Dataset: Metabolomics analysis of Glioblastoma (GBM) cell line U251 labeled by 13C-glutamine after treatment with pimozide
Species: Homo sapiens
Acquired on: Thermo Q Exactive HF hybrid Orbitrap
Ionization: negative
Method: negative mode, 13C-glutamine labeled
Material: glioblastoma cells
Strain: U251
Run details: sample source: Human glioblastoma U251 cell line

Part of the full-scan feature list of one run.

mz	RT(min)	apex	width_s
338.988	4.73	1.4e5	3
260.982	4.73	1.4e5	1
218.988	4.73	5.6e5	1
373.013	4.73	4.1e5	1
88.040	4.73	2.9e5	2
354.981	4.73	1.9e5	1
386.987	4.73	1.9e5	2
312.993	4.73	1.4e5	2
105.960	4.73	1.2e6	1
308.998	4.73	9.4e5	1
276.992	4.73	9.3e5	1
291.007	4.73	8.8e5	1
220.065	4.73	7.5e5	1
112.006	4.73	6.4e5	1
341.005	4.73	5.5e5	1
307.001	4.73	4.8e5	2
326.988	4.73	4.8e5	1
250.995	4.73	4.5e5	1
358.995	4.73	4.5e5	1
323.014	4.73	4.4e5	1
192.989	4.73	4.2e5	1
294.983	4.73	4.0e5	1
336.992	4.73	3.7e5	2
273.016	4.73	3.7e5	1
351.010	4.73	3.7e5	1
274.995	4.73	3.5e5	1
94.995	4.73	3.4e5	2
224.997	4.73	3.0e5	1
257.005	4.73	3.0e5	1
245.002	4.73	2.8e5	1
230.987	4.73	2.6e5	1
204.067	4.73	2.6e5	1
401.006	4.73	2.5e5	2
212.996	4.73	2.4e5	1
201.077	4.73	2.4e5	2
262.993	4.73	2.4e5	1
298.995	4.73	2.3e5	2
301.011	4.73	2.3e5	1
304.986	4.73	2.3e5	1
333.018	4.73	2.2e5	2
162.023	4.73	2.1e5	1
321.017	4.73	2.0e5	2
283.001	4.73	2.0e5	2
305.023	4.73	1.9e5	1
371.017	4.73	1.9e5	1
617.303	4.73	1.9e5	1
316.986	4.73	1.9e5	2
281.004	4.73	1.8e5	2
238.995	4.73	1.8e5	1
320.998	4.73	1.8e5	2
421.014	4.73	1.8e5	2
272.998	4.73	1.8e5	2
292.986	4.73	1.7e5	1
296.999	4.73	1.7e5	2
139.002	4.73	1.7e5	1
185.082	4.73	1.6e5	2
288.992	4.73	1.6e5	2
271.001	4.73	1.6e5	1
215.092	4.73	1.5e5	2
252.992	4.73	1.5e5	2
295.002	4.73	1.5e5	2
247.001	4.73	1.5e5	2
573.272	4.73	1.5e5	1
238.981	4.73	1.5e5	1
315.009	4.73	1.4e5	2
196.986	4.73	1.4e5	1
256.986	4.73	1.3e5	1
259.001	4.73	1.1e6	1
244.985	4.73	7.4e5	1
325.184	4.73	7.1e5	1
180.989	4.73	5.9e5	1
241.010	4.73	5.6e5	1
257.139	4.73	5.3e5	1
168.990	4.73	4.8e5	1
293.179	4.73	3.9e5	1
319.002	4.73	3.8e5	2
200.998	4.73	3.5e5	1
286.995	4.73	3.2e5	1
212.979	4.73	2.7e5	1
289.011	4.73	2.7e5	2
339.200	4.73	2.7e5	1
242.988	4.73	2.6e5	1
233.004	4.73	2.6e5	1
389.007	4.73	2.6e5	2
206.989	4.73	2.3e5	2
269.004	4.73	2.1e5	2
223.000	4.73	2.1e5	1
174.999	4.73	2.0e5	1
228.993	4.73	2.0e5	4
334.996	4.73	2.0e5	3
439.002	4.73	1.9e5	2
146.987	4.73	1.8e5	3
186.983	4.73	1.8e5	1
186.999	4.73	1.8e5	1
302.990	4.73	1.8e5	2
331.002	4.73	1.7e5	2
376.983	4.73	1.6e5	1
309.174	4.73	1.6e5	1
348.992	4.73	1.6e5	2
272.981	4.73	1.4e5	1
188.998	4.73	1.4e5	4
627.027	4.73	1.3e5	1
226.995	4.74	1.3e6	1
194.989	4.74	1.3e6	1
311.168	4.74	4.9e5	1
162.999	4.74	4.7e5	1
217.108	4.74	2.6e5	2
142.992	4.74	2.4e5	1
128.997	4.74	2.1e5	1
241.120	4.74	2.0e5	1
254.989	4.74	2.0e5	2
383.019	4.74	1.9e5	2
266.989	4.74	1.7e5	2
563.015	4.74	1.6e5	2
154.992	4.74	1.6e5	1
595.020	4.74	1.4e5	2
384.992	4.74	1.4e5	3
101.061	4.74	1.4e5	1
235.002	4.74	1.3e5	3
209.004	4.74	7.0e5	1
481.013	4.74	2.6e5	2
519.009	4.74	2.0e5	1
577.032	4.74	1.9e5	1
499.001	4.74	1.8e5	1
531.008	4.74	1.6e5	2
533.027	4.74	1.6e5	1
209.085	4.74	1.6e5	1
297.153	4.74	1.6e5	1
208.985	4.74	1.5e5	2
137.024	4.74	1.5e5	2
551.014	4.74	1.5e5	1
466.996	4.74	1.4e5	2
190.994	4.74	1.3e5	2
171.066	4.74	1.1e6	1
118.993	4.74	7.3e5	1
513.020	4.74	2.2e5	2
449.007	4.74	2.2e5	2
187.061	4.74	2.2e5	2
501.021	4.74	2.2e5	1
317.006	4.74	2.1e5	3
545.025	4.74	1.8e5	1
495.030	4.74	1.7e5	2
240.974	4.74	1.3e5	1
463.025	4.74	2.3e5	2
236.998	4.74	1.7e5	2
445.034	4.74	1.6e5	1
127.076	4.74	1.5e5	1
487.002	4.74	1.4e5	1
176.998	4.74	1.1e6	1
431.018	4.74	2.5e5	2
147.066	4.74	2.2e5	2
469.015	4.74	1.9e5	1
417.000	4.74	1.9e5	2
437.008	4.74	1.6e5	2
203.092	4.74	1.4e5	3
183.066	4.75	4.5e5	1
170.987	4.75	3.1e5	2
399.011	4.75	2.8e5	2
404.999	4.75	1.9e5	2
413.028	4.75	1.6e5	2
173.046	4.75	2.9e5	4
381.021	4.75	1.8e5	3
99.045	4.75	1.4e5	1
92.996	4.75	6.1e5	2
222.983	4.75	2.8e5	2
275.102	4.75	2.2e5	1
387.012	4.75	1.8e5	3
189.077	4.75	1.4e5	3
142.051	4.76	2.2e5	1
175.061	4.76	1.4e5	2
179.035	4.76	1.4e5	2
87.045	4.76	1.6e5	1
159.007	4.76	1.7e5	2
210.986	4.77	1.3e5	2
342.087	4.77	4.3e5	1
571.165	4.77	1.9e5	1
257.908	4.78	1.5e5	1
212.911	4.78	1.1e6	1
248.960	4.78	1.7e5	1
259.816	4.78	1.3e5	2
209.095	4.79	4.0e5	1
222.830	4.79	1.3e5	4
161.914	4.79	3.1e5	4
192.034	4.79	4.2e5	2
264.944	4.80	1.5e5	1
219.947	4.80	1.6e5	1
367.003	4.80	2.3e5	6
364.102	4.80	2.1e5	2
146.082	4.80	7.7e5	2
363.026	4.80	6.2e5	2
273.030	4.80	4.8e5	1
88.040	4.80	4.8e5	2
352.998	4.80	3.3e5	2
301.026	4.80	3.1e5	2
286.091	4.80	3.1e5	2
349.013	4.80	2.9e5	3
379.172	4.80	2.7e5	1
490.126	4.80	2.5e5	1
287.011	4.80	2.2e5	2
210.958	4.80	2.1e5	2
